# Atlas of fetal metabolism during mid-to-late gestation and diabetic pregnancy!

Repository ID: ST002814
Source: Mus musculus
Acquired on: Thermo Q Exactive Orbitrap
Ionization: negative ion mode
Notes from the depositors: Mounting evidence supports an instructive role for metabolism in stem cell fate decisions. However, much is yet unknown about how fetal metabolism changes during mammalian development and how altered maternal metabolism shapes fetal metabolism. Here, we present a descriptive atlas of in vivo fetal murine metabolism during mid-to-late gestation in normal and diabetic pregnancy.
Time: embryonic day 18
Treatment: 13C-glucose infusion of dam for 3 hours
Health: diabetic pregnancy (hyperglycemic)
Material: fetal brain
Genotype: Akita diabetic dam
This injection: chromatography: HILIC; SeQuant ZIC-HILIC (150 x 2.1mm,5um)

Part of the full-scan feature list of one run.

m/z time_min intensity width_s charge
179.0550 7.36 1.2e6 39 1
630.1195 7.36 1.0e6 18 1
125.0030 7.36 9.1e5 24 -
636.1745 7.36 5.7e5 18 1
374.0359 7.36 5.5e5 18 -
271.0036 7.36 4.8e5 30 -
624.0648 7.36 4.6e5 21 1
380.0907 7.36 3.9e5 18 -
250.0199 7.36 3.1e5 21 -
755.1342 7.36 2.9e5 21 1
315.0495 7.36 2.9e5 24 -
130.0777 7.36 2.8e5 12 -
87.0073 7.36 2.8e5 43 -
362.0771 7.36 2.7e5 21 -
131.0578 7.36 2.6e5 21 -
175.0236 7.41 9.6e7 9 1
124.0213 7.41 4.0e6 18 1
124.0023 7.41 1.5e6 27 -
363.0732 7.41 1.2e6 15 1
124.0246 7.41 9.4e5 21 -
124.0121 7.41 8.0e5 30 1
113.0230 7.41 7.9e5 39 1
123.9851 7.41 5.6e5 12 -
92.0331 7.41 5.3e5 39 -
71.0125 7.41 5.1e5 24 -
185.0751 7.41 5.0e5 36 -
119.0336 7.41 5.0e5 49 -
270.0762 7.41 4.0e5 21 1
369.0932 7.41 4.0e5 18 -
249.0632 7.41 3.1e5 21 -
248.9191 7.41 2.7e5 18 -
248.9819 7.41 2.6e5 15 -
130.0763 7.41 2.5e5 24 -
300.0389 7.46 1.2e7 21 1
174.0159 7.46 6.3e6 42 1
123.9922 7.46 2.3e6 15 -
471.0692 7.46 1.5e6 21 1
175.0492 7.46 1.5e6 12 1
175.0840 7.46 1.0e6 36 1
175.0004 7.46 9.5e5 12 -
174.9604 7.46 5.6e5 18 1
102.0183 7.46 3.5e5 27 -
349.0406 7.46 3.4e5 24 -
299.0314 7.46 2.7e5 21 -
175.0236 7.51 1.3e8 18 1
145.0606 7.51 2.7e7 24 1
346.0550 7.51 7.8e6 21 1
123.9705 7.51 1.5e6 21 -
190.0347 7.51 9.6e5 24 1
127.0500 7.51 6.4e5 24 1
148.0706 7.51 5.6e5 21 -
787.1152 7.51 4.8e5 21 1
111.0074 7.51 4.0e5 95 -
540.0525 7.51 3.8e5 21 1
112.9866 7.51 3.0e5 18 -
375.0367 7.51 2.8e5 30 -
351.0562 7.57 1.5e7 21 1
359.0420 7.57 4.5e6 28 1
662.1006 7.57 2.2e6 21 1
112.0502 7.57 1.6e6 42 1
174.9629 7.57 1.3e6 24 1
115.0023 7.57 1.3e6 30 1
175.0476 7.57 1.3e6 12 1
358.0457 7.57 1.3e6 28 -
174.9969 7.57 1.2e6 15 1
175.0156 7.57 9.3e5 24 1
365.0353 7.57 5.8e5 28 1
368.0544 7.57 5.1e5 33 1
87.0073 7.57 3.4e5 33 -
175.0338 7.57 3.2e5 24 -
113.0342 7.57 3.1e5 28 -
174.9928 7.57 2.9e5 27 -
522.0867 7.57 2.9e5 15 -
175.0561 7.57 2.9e5 18 -
145.0408 7.57 2.7e5 27 -
131.0449 7.62 3.5e6 24 1
165.0182 7.62 5.8e5 167 -
175.0300 7.62 5.1e5 27 -
371.0823 7.67 1.5e6 27 1
154.0609 7.67 8.4e5 72 1
379.0681 7.67 4.8e5 27 1
174.9608 7.72 7.9e5 18 -
411.0741 7.72 4.5e5 18 1
218.0662 7.72 2.6e5 21 1
367.0510 7.77 3.7e6 33 -
385.0617 7.77 2.0e6 27 1
148.0512 7.77 1.8e6 9 -
431.0902 7.77 1.6e6 18 1
350.0484 7.77 7.1e5 30 -
104.0613 7.77 3.7e5 9 -
306.0760 7.82 1.9e7 24 1
152.5334 7.82 9.5e5 21 2
462.0915 7.82 8.6e5 15 1
337.0770 7.82 6.8e5 21 1
364.0878 7.82 4.5e5 18 1
593.1429 7.82 3.6e5 15 1
231.0615 7.82 3.4e5 18 -
468.1115 7.82 3.0e5 15 -
353.0720 7.82 2.7e5 18 1
339.0841 7.82 2.6e5 18 -
281.0445 7.82 2.6e5 15 -
286.0598 7.87 1.6e7 24 1
161.0444 7.87 6.0e6 17 1
96.9682 7.87 5.9e6 9 -
292.0799 7.87 5.4e6 21 1
102.0547 7.87 4.7e6 21 -
188.0554 7.87 2.0e6 18 1
289.0699 7.87 9.4e5 24 1
166.0167 7.87 9.1e5 24 1
103.0580 7.87 8.0e5 24 -
104.0614 7.87 5.4e5 15 -
291.0766 7.87 5.3e5 21 -
390.0800 7.87 5.2e5 15 1
338.0722 7.87 4.0e5 15 1
322.0774 7.87 3.8e5 17 -
261.0725 7.87 3.5e5 15 -
168.0234 7.87 2.9e5 24 -
214.0478 7.91 1.2e7 21 1
148.0513 7.91 1.0e7 11 1
104.0340 7.91 1.8e6 21 -
145.9967 7.91 2.7e5 15 -
489.1415 7.91 2.6e5 21 -
146.0446 7.96 3.7e7 21 -
147.0480 7.96 1.1e7 21 -
350.0722 7.96 2.4e6 15 1
128.0340 7.96 1.6e6 30 -
74.0234 7.96 5.3e5 24 -
469.1251 7.96 4.7e5 18 1
397.1139 7.96 4.2e5 18 1
129.0373 7.96 3.8e5 18 -
130.0407 7.96 3.7e5 21 -
225.0638 7.96 3.3e5 18 -
168.0419 7.96 2.6e5 21 -
244.0586 8.01 1.8e7 21 1
182.0577 8.01 4.0e6 21 1
174.0313 8.01 1.0e6 15 -
329.1113 8.01 8.8e5 18 1
122.9839 8.01 8.2e5 21 -
78.9577 8.01 8.1e5 24 -
114.0183 8.01 7.9e5 12 -
110.9839 8.01 7.3e5 21 -
152.0106 8.01 4.2e5 21 -
427.1241 8.01 3.5e5 18 -
200.0683 8.01 2.9e5 21 -
331.1181 8.01 2.7e5 18 1
280.0352 8.01 2.5e5 15 -
174.0285 8.06 3.2e5 21 -
174.0112 8.06 3.1e5 28 -
174.0076 8.06 3.0e5 25 -
145.9988 8.06 2.8e5 21 -
174.0396 8.11 1.5e8 25 1
130.0496 8.11 2.7e6 25 1
134.0459 8.11 1.1e6 25 1
175.0367 8.11 5.4e5 25 -
156.0289 8.11 4.8e5 25 1
131.0813 8.11 4.6e5 22 1
272.0537 8.11 3.0e5 19 -
166.0281 8.11 2.6e5 18 -
174.0994 8.16 1.2e6 27 1
174.0324 8.16 1.0e6 25 -
174.0334 8.16 1.0e6 12 -
349.0881 8.16 8.0e5 19 1
174.0622 8.16 7.2e5 21 1
160.0602 8.16 4.0e5 22 -
174.0704 8.16 3.9e5 22 -
177.0499 8.16 3.3e5 25 -
357.1061 8.16 3.0e5 16 -
174.0550 8.16 2.7e5 22 -
132.0289 8.22 1.2e7 22 -
133.0322 8.22 2.5e6 19 1
134.0356 8.22 1.3e6 22 -
173.9772 8.22 1.0e6 22 1
300.0484 8.27 7.0e5 22 1
366.0670 8.32 6.6e5 25 1
487.0990 8.37 6.0e6 19 1
171.0053 8.37 3.8e6 19 1
135.0286 8.37 1.6e6 16 -
346.0545 8.37 7.6e5 28 1
384.0777 8.37 4.3e5 22 1
191.0187 8.42 7.5e6 38 1
209.0294 8.42 3.4e6 31 1
129.0180 8.42 2.9e6 44 1
363.0329 8.42 8.5e5 16 1
381.0434 8.42 6.7e5 16 1
87.0074 8.42 3.1e5 41 -
383.0462 8.48 7.6e5 22 1
323.0280 8.53 1.8e6 19 1
401.0566 8.53 1.3e6 19 1
419.0673 8.53 9.4e5 19 1
210.0277 8.53 6.2e5 16 1
853.0508 8.53 2.5e5 16 -
426.0215 8.58 1.5e7 19 1
606.0732 8.58 1.0e7 16 1
302.5331 8.58 1.2e6 22 2
112.0390 8.58 6.1e5 38 1
613.1388 8.58 3.6e5 19 1
84.0077 8.58 3.2e5 587 -
466.0009 8.58 2.8e5 19 1
361.0172 8.58 2.7e5 16 1
448.0034 8.58 2.7e5 16 -
